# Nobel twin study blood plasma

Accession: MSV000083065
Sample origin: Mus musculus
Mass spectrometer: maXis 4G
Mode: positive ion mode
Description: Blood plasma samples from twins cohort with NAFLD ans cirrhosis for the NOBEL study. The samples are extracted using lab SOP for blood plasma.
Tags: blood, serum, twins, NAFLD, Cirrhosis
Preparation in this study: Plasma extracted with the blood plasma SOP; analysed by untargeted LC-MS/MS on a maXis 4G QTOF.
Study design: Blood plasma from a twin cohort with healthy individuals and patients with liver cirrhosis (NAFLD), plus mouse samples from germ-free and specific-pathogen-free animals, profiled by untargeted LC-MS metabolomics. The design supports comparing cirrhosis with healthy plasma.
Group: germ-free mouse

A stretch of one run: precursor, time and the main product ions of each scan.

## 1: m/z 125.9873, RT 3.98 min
Mass | Intensity
84.961 | 100
96.017 | 13
102.973 | 16
109.066 | 13
109.099 | 11
110.038 | 13
112.969 | 13
113.062 | 8
116.931 | 10
120.979 | 10
124.039 | 16

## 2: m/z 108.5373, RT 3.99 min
Mass | Intensity
81.033 | 18
82.996 | 27
87.005 | 73
87.945 | 26
89.938 | 18
95.012 | 24
95.031 | 14
96.011 | 100
99.953 | 27

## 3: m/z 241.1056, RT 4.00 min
Mass | Intensity
98.977 | 9
100.113 | 15
103.100 | 12
113.982 | 11
124.006 | 15
137.024 | 6
138.057 | 12
145.083 | 13
157.088 | 11
170.978 | 10
177.025 | 12
186.077 | 13
187.233 | 5
197.011 | 12
201.009 | 16
201.862 | 10
210.012 | 13
215.026 | 13
223.139 | 13
241.106 | 100

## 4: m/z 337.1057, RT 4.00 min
Mass | Intensity
112.038 | 10
126.028 | 12
136.931 | 12
141.095 | 9
147.011 | 9
150.914 | 11
155.028 | 14
166.071 | 11
175.119 | 10
181.087 | 9
183.050 | 12
188.142 | 8
205.020 | 8
241.107 | 8
247.126 | 9
249.113 | 19
285.088 | 10
313.221 | 10
315.032 | 11
319.134 | 20
322.072 | 11
337.105 | 100

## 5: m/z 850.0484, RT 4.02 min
Mass | Intensity
162.960 | 6
164.959 | 10
236.961 | 8
277.894 | 6
292.024 | 6
299.927 | 6
300.930 | 6
332.994 | 6
337.942 | 6
389.934 | 6
441.985 | 6
559.407 | 7
563.975 | 9
565.271 | 8
625.429 | 7
635.956 | 6
648.524 | 7
728.222 | 7
808.003 | 100
809.006 | 17
810.011 | 7
850.047 | 21

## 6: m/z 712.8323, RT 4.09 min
Mass | Intensity
86.095 | 14
120.080 | 12
129.100 | 21
172.071 | 14
175.107 | 20
189.084 | 15
198.089 | 14
203.107 | 21
231.096 | 23
232.129 | 10
242.120 | 10
289.152 | 20
418.207 | 12
485.363 | 11
505.216 | 13
530.627 | 10
618.320 | 18
660.302 | 11
661.286 | 10
662.803 | 15
663.805 | 13
712.829 | 100

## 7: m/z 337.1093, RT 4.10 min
Mass | Intensity
105.907 | 5
120.067 | 4
128.107 | 5
152.990 | 5
186.959 | 4
196.055 | 4
206.120 | 4
259.072 | 5
260.945 | 6
267.922 | 5
269.058 | 4
271.940 | 4
290.000 | 5
292.143 | 7
295.107 | 4
307.093 | 5
308.066 | 4
319.135 | 5
326.892 | 5
332.846 | 5
334.855 | 5
337.109 | 100

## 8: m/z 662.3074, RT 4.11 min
Mass | Intensity
102.055 | 14
118.085 | 17
175.105 | 25
199.070 | 19
215.127 | 15
274.102 | 16
418.192 | 15
457.131 | 14
505.223 | 35
548.212 | 15
560.229 | 45
560.562 | 50
565.893 | 15
571.230 | 18
572.873 | 20
588.180 | 20
594.179 | 15
598.853 | 18
603.757 | 20
604.772 | 16
619.305 | 16
662.305 | 100

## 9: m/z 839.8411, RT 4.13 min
Mass | Intensity
78.059 | 4
84.081 | 5
129.070 | 5
129.103 | 6
181.060 | 5
189.092 | 9
207.015 | 5
217.085 | 6
239.917 | 5
272.050 | 6
274.106 | 5
382.141 | 5
400.154 | 6
423.142 | 5
544.730 | 6
551.736 | 5
556.710 | 6
559.242 | 5
713.842 | 5
731.808 | 6
741.290 | 6
839.843 | 100

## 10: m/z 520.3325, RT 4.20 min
Mass | Intensity
89.061 | 48
131.070 | 7
133.086 | 42
134.094 | 6
177.112 | 28
178.114 | 5
221.139 | 6
265.166 | 5
283.177 | 2
309.198 | 3
327.199 | 2
415.257 | 4
459.286 | 3
485.304 | 2
498.488 | 4
503.233 | 4
503.308 | 100
504.310 | 16
505.312 | 4
507.498 | 5
516.505 | 2
520.332 | 64

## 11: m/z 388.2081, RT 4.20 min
Mass | Intensity
86.098 | 100
87.102 | 12
95.052 | 6
101.062 | 8
118.076 | 6
130.051 | 10
144.046 | 7
154.042 | 6
155.126 | 6
158.046 | 8
159.046 | 8
243.133 | 41
244.143 | 7
255.123 | 8
271.129 | 78
272.127 | 13
308.060 | 10
317.770 | 7
324.192 | 7
342.202 | 10
352.837 | 7
354.089 | 6

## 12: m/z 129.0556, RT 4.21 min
Mass | Intensity
85.065 | 8
88.996 | 13
96.962 | 11
97.008 | 19
100.958 | 8
101.061 | 100
111.986 | 11
118.945 | 12
118.964 | 6
119.956 | 8
127.013 | 13
127.032 | 18
129.056 | 42
